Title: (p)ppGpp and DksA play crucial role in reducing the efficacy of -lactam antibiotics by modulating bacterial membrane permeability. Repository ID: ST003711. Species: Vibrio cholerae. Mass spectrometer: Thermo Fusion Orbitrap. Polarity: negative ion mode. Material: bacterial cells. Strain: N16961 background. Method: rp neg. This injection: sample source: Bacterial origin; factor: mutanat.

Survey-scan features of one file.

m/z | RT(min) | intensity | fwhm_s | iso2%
377.005 | 1.41 | 3.0e3 | 7 | -
91.014 | 1.44 | 1.6e4 | 27 | -
492.806 | 1.44 | 8.3e3 | 89 | -
214.893 | 1.44 | 7.7e3 | 76 | -
507.876 | 1.44 | 4.4e3 | 11 | -
139.015 | 1.44 | 3.0e3 | 12 | -
320.904 | 1.47 | 9.6e3 | 180 | -
237.908 | 1.47 | 8.8e3 | 81 | -
441.809 | 1.47 | 4.8e3 | 53 | -
91.235 | 1.47 | 4.7e3 | 16 | -
509.796 | 1.47 | 4.2e3 | 92 | -
265.890 | 1.47 | 3.8e3 | 21 | -
179.903 | 1.47 | 3.3e3 | 11 | -
160.844 | 1.47 | 3.0e3 | 11 | -
269.907 | 1.50 | 7.4e3 | 71 | -
263.956 | 1.50 | 6.3e3 | 172 | -
183.913 | 1.50 | 4.8e3 | 104 | -
168.887 | 1.50 | 4.3e3 | 50 | -
255.918 | 1.50 | 4.0e3 | 12 | -
161.913 | 1.50 | 4.0e3 | 97 | -
111.009 | 1.50 | 2.9e3 | 32 | -
91.012 | 1.53 | 1.1e4 | 97 | -
286.908 | 1.53 | 5.8e3 | 55 | -
282.880 | 1.53 | 5.7e3 | 122 | -
199.098 | 1.53 | 4.5e3 | 11 | -
179.842 | 1.53 | 4.4e3 | 37 | -
437.849 | 1.53 | 4.1e3 | 58 | -
165.844 | 1.53 | 3.6e3 | 18 | -
88.012 | 1.53 | 3.0e3 | 25 | -
101.941 | 1.56 | 1.0e4 | 140 | -
223.840 | 1.56 | 7.2e3 | 271 | -
418.846 | 1.56 | 4.0e3 | 44 | -
304.914 | 1.56 | 3.7e3 | 11 | -
88.933 | 1.56 | 3.3e3 | 25 | -
155.866 | 1.56 | 3.0e3 | 9 | -
292.909 | 1.59 | 1.3e4 | 193 | -
660.709 | 1.59 | 5.0e3 | 48 | -
181.917 | 1.59 | 3.9e3 | 9 | -
145.923 | 1.59 | 3.7e3 | 23 | -
129.867 | 1.59 | 3.4e3 | 23 | -
164.896 | 1.59 | 3.0e3 | 21 | -
208.935 | 1.62 | 1.3e4 | 129 | -
184.916 | 1.62 | 1.1e4 | 87 | -
191.020 | 1.62 | 5.9e3 | 7 | -
365.889 | 1.62 | 4.2e3 | 16 | -
199.890 | 1.62 | 4.0e3 | 39 | -
143.884 | 1.62 | 2.8e3 | 14 | -
118.932 | 1.65 | 6.3e3 | 16 | -
387.876 | 1.65 | 3.8e3 | 14 | -
379.840 | 1.65 | 3.4e3 | 18 | -
135.031 | 1.65 | 3.1e3 | 7 | -
158.893 | 1.65 | 3.1e3 | 16 | -
556.816 | 1.67 | 6.6e3 | 134 | -
250.921 | 1.67 | 5.2e3 | 106 | -
414.790 | 1.67 | 5.0e3 | 101 | -
246.887 | 1.67 | 4.7e3 | 32 | -
296.948 | 1.67 | 3.9e3 | 85 | -
232.915 | 1.67 | 3.8e3 | 35 | -
574.760 | 1.67 | 3.8e3 | 16 | -
248.887 | 1.67 | 3.3e3 | 18 | -
162.933 | 1.70 | 4.2e3 | 35 | -
101.934 | 1.70 | 4.0e3 | 28 | -
413.881 | 1.70 | 3.2e3 | 32 | -
196.853 | 1.73 | 4.5e3 | 30 | -
143.865 | 1.73 | 3.9e3 | 44 | -
250.888 | 1.73 | 3.6e3 | 16 | -
267.911 | 1.73 | 3.3e3 | 12 | -
353.856 | 1.73 | 3.2e3 | 23 | -
179.035 | 1.73 | 3.2e3 | 28 | -
118.933 | 1.76 | 4.7e3 | 53 | -
135.031 | 1.76 | 4.6e3 | 11 | -
420.869 | 1.76 | 3.9e3 | 25 | -
323.909 | 1.76 | 3.2e3 | 16 | -
257.959 | 1.76 | 3.1e3 | 14 | -
299.828 | 1.76 | 2.8e3 | 16 | -
114.019 | 1.79 | 5.5e3 | 62 | -
195.855 | 1.79 | 5.5e3 | 113 | -
209.927 | 1.79 | 4.4e3 | 147 | -
211.831 | 1.79 | 3.6e3 | 19 | -
155.071 | 1.79 | 3.3e3 | 16 | -
297.862 | 1.79 | 3.2e3 | 25 | -
91.014 | 1.82 | 1.4e4 | 9 | -
146.934 | 1.82 | 6.4e3 | 18 | -
91.235 | 1.82 | 5.8e3 | 19 | -
223.902 | 1.82 | 5.4e3 | 44 | -
191.931 | 1.82 | 4.2e3 | 27 | -
369.861 | 1.82 | 3.3e3 | 16 | -
105.019 | 1.85 | 2.2e4 | 120 | -
136.863 | 1.85 | 1.1e4 | 30 | -
90.993 | 1.85 | 1.1e4 | 23 | -
441.808 | 1.85 | 4.6e3 | 14 | -
158.046 | 1.85 | 3.4e3 | 35 | -
180.982 | 1.85 | 3.4e3 | 19 | -
165.844 | 1.85 | 3.4e3 | 12 | -
377.005 | 1.85 | 3.2e3 | 16 | -
346.802 | 1.88 | 4.9e3 | 21 | -
177.040 | 1.88 | 4.3e3 | 142 | -
257.919 | 1.88 | 3.8e3 | 12 | -
141.019 | 1.88 | 3.7e3 | 65 | -
273.945 | 1.88 | 3.4e3 | 42 | -
